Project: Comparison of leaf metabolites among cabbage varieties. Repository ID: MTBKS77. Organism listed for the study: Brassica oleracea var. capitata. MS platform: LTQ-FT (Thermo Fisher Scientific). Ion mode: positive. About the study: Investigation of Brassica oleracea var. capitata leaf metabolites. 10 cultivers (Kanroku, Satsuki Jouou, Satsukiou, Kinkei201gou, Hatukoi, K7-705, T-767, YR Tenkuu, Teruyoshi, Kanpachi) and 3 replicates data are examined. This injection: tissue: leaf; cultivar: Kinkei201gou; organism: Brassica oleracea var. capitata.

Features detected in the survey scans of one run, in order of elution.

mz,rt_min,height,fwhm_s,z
1102.742,41.15,9.2e3,9,-
783.573,41.18,9.0e3,7,-
731.449,41.22,1.2e4,11,-
378.018,41.22,1.1e4,39,-
1101.633,41.22,1.0e4,11,-
811.902,41.22,8.9e3,33,-
725.495,41.25,2.8e4,92,-
726.472,41.25,1.4e4,47,-
545.943,41.25,1.3e4,32,-
836.520,41.25,8.9e3,20,-
611.263,41.25,7.5e3,34,-
454.287,41.28,1.4e4,13,-
857.517,41.28,1.3e4,25,-
726.325,41.28,1.1e4,141,-
724.456,41.28,1.1e4,37,-
551.424,41.28,1.0e4,24,-
726.344,41.28,8.0e3,11,-
726.377,41.28,7.8e3,11,-
1317.753,41.31,1.4e4,17,-
1219.784,41.31,9.8e3,13,-
1139.586,41.31,7.5e3,9,-
377.048,41.34,9.7e3,17,-
1125.609,41.34,7.7e3,45,-
308.000,41.40,2.4e4,20,-
383.367,41.40,8.8e3,26,-
540.927,41.40,8.4e3,64,-
781.558,41.40,7.1e3,22,-
469.339,41.40,6.5e3,28,-
419.304,41.43,1.3e4,117,-
610.306,41.43,1.1e4,74,-
345.282,41.43,9.9e3,24,-
702.475,41.43,8.7e3,61,-
726.524,41.43,8.1e3,13,-
686.465,41.43,6.7e3,22,-
266.232,41.46,3.4e4,13,-
309.997,41.46,2.3e4,20,-
811.402,41.46,1.9e4,15,-
745.502,41.46,1.1e4,19,-
376.022,41.49,1.6e4,38,-
249.206,41.49,1.4e4,18,-
609.238,41.49,1.0e4,20,-
1120.652,41.49,8.7e3,30,-
1118.792,41.49,7.3e3,24,-
378.049,41.49,6.6e3,11,-
852.560,41.52,3.0e4,216,-
1104.708,41.52,1.3e4,89,-
810.454,41.52,1.0e4,45,-
266.232,41.56,4.1e4,7,-
1495.763,41.56,1.9e4,47,-
595.472,41.56,1.4e4,79,-
837.539,41.56,1.3e4,15,-
778.499,41.59,2.1e4,106,-
253.086,41.59,1.9e4,15,-
1218.774,41.59,1.2e4,18,-
224.186,41.59,1.1e4,113,-
1142.658,41.59,1.0e4,19,-
382.036,41.59,7.2e3,18,-
339.345,41.62,4.3e4,26,-
778.524,41.65,2.4e4,30,-
540.593,41.65,8.5e3,17,-
811.440,41.65,6.3e3,13,-
377.047,41.68,1.1e4,30,-
1140.574,41.68,6.8e3,31,-
725.476,41.68,6.3e3,11,-
641.271,41.71,1.2e4,13,-
780.556,41.71,1.1e4,23,-
779.502,41.71,1.0e4,121,-
382.019,41.71,7.9e3,15,-
237.187,41.71,6.7e3,13,-
551.853,41.74,2.7e4,56,-
249.206,41.74,1.9e4,56,-
711.463,41.74,1.2e4,198,-
235.186,41.74,1.0e4,60,-
599.409,41.77,1.9e4,9,-
729.526,41.77,1.8e4,21,-
1101.768,41.77,1.1e4,31,-
617.381,41.80,2.2e4,39,-
726.493,41.80,1.6e4,37,-
1119.767,41.80,9.4e3,15,-
309.997,41.83,2.1e4,46,-
315.093,41.83,1.3e4,34,-
496.323,41.83,1.2e4,13,-
311.995,41.83,1.2e4,68,-
758.497,41.83,1.1e4,39,-
699.496,41.83,1.0e4,66,-
496.352,41.83,7.7e3,17,-
709.467,41.86,2.1e4,34,-
631.396,41.86,1.5e4,11,-
610.296,41.86,1.3e4,13,-
714.507,41.86,9.1e3,24,-
342.733,41.86,7.4e3,16,-
779.527,41.90,1.8e4,34,-
622.408,41.90,1.4e4,61,-
545.943,41.90,1.4e4,21,-
632.400,41.90,1.2e4,13,-
1134.747,41.90,9.9e3,13,-
598.491,41.93,1.3e4,29,-
671.464,41.96,3.2e4,168,1
713.503,41.96,1.4e4,62,-
575.503,41.96,1.3e4,60,-
